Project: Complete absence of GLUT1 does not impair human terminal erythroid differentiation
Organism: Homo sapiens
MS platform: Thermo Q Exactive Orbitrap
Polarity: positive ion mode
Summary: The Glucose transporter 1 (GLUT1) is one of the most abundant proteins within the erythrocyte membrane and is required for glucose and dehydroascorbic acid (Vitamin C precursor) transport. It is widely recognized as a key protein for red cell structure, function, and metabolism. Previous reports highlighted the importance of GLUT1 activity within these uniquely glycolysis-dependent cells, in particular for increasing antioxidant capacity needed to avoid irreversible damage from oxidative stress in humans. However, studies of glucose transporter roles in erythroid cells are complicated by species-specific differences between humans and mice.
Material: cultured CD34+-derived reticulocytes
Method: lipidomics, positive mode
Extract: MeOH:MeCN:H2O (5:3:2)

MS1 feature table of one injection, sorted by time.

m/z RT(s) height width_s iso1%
226.1801 243 3.3e4 94 -
433.0046 243 3.2e4 61 -
151.0754 243 2.8e4 81 -
512.4153 243 2.7e4 34 -
173.1173 243 2.6e4 39 -
422.2535 243 2.3e4 13 -
312.3258 243 2.0e4 13 -
237.1485 245 3.9e4 98 -
464.3730 245 2.8e4 84 -
601.4873 245 2.6e4 9 -
241.2219 245 2.5e4 20 -
357.1908 245 2.5e4 22 -
383.2210 245 2.4e4 48 -
151.0965 245 2.2e4 13 -
294.2065 245 2.1e4 13 -
378.2174 246 1.0e5 80 -
252.1310 246 2.4e4 9 -
438.2753 247 7.2e4 72 -
257.2110 247 2.7e4 60 -
180.1383 249 2.8e4 74 -
209.1082 249 2.6e4 20 -
425.3625 249 2.1e4 17 -
169.1223 250 3.6e4 88 -
210.1128 250 2.4e4 31 -
283.1903 251 2.6e4 69 -
164.0917 251 2.1e4 16 -
237.2212 251 2.1e4 12 -
257.2667 252 1.9e5 80 -
449.2727 252 5.7e4 73 -
189.0909 252 3.0e4 59 -
396.1747 252 2.5e4 8 -
175.9852 252 2.5e4 12 -
424.2182 252 2.5e4 14 -
199.1804 252 2.2e4 18 -
239.1060 254 2.0e5 17 -
192.1098 254 1.0e5 80 -
201.1122 254 4.3e4 81 -
157.0860 254 4.1e4 93 -
269.1383 254 3.8e4 93 -
283.1171 254 2.3e4 12 -
808.5842 254 2.3e4 10 -
397.1411 255 9.6e4 97 -
642.3422 255 8.0e4 81 -
205.0037 255 4.7e4 81 -
379.1305 255 3.9e4 93 -
199.1693 255 3.9e4 108 -
493.2584 255 3.6e4 81 -
414.1851 255 3.3e4 31 -
306.1547 255 3.1e4 80 -
187.0965 255 3.0e4 93 -
208.1333 255 2.7e4 40 -
453.2242 255 2.7e4 29 -
467.2431 255 2.7e4 65 -
229.1071 255 2.4e4 16 -
332.2065 255 2.3e4 23 -
394.2489 255 2.3e4 21 -
527.3195 256 1.1e5 80 -
290.1597 256 1.0e5 80 -
490.3164 256 5.4e4 89 -
336.2015 256 5.0e4 78 -
432.2457 256 3.8e4 76 -
271.1539 256 3.3e4 85 -
163.1481 256 2.8e4 82 -
231.1591 256 2.6e4 74 -
531.2723 256 2.6e4 10 -
263.2370 256 2.6e4 16 -
404.2277 256 2.5e4 31 -
159.0417 256 2.5e4 31 -
679.3666 256 2.4e4 13 -
254.1386 256 2.3e4 30 -
270.1699 256 2.1e4 13 -
134.1176 256 2.0e4 12 -
457.1985 258 6.0e4 98 -
299.1494 258 3.2e4 76 -
394.2434 258 3.0e4 16 -
155.0702 258 2.7e4 64 -
414.2698 258 2.7e4 22 -
211.1692 258 2.4e4 9 -
329.1591 258 2.2e4 16 -
439.1880 259 3.6e4 93 -
149.0961 259 3.4e4 82 -
221.1536 259 3.3e4 89 -
505.0829 259 3.0e4 7 -
235.2057 259 2.1e4 17 -
505.1984 260 4.4e4 95 -
398.1447 260 2.4e4 14 -
316.2119 262 2.4e4 73 -
172.0968 263 2.6e4 56 -
762.4573 263 2.2e4 9 -
211.1328 264 6.6e4 104 -
376.2315 264 4.9e4 47 -
170.1651 264 4.4e4 103 -
295.1539 264 3.2e4 88 -
401.2318 264 3.2e4 73 -
237.0406 264 2.6e4 35 -
277.2162 264 2.1e4 10 -
229.1435 265 5.9e4 93 -
207.1380 265 3.6e4 97 -
292.1753 265 3.0e4 70 -
420.3320 265 2.2e4 12 -
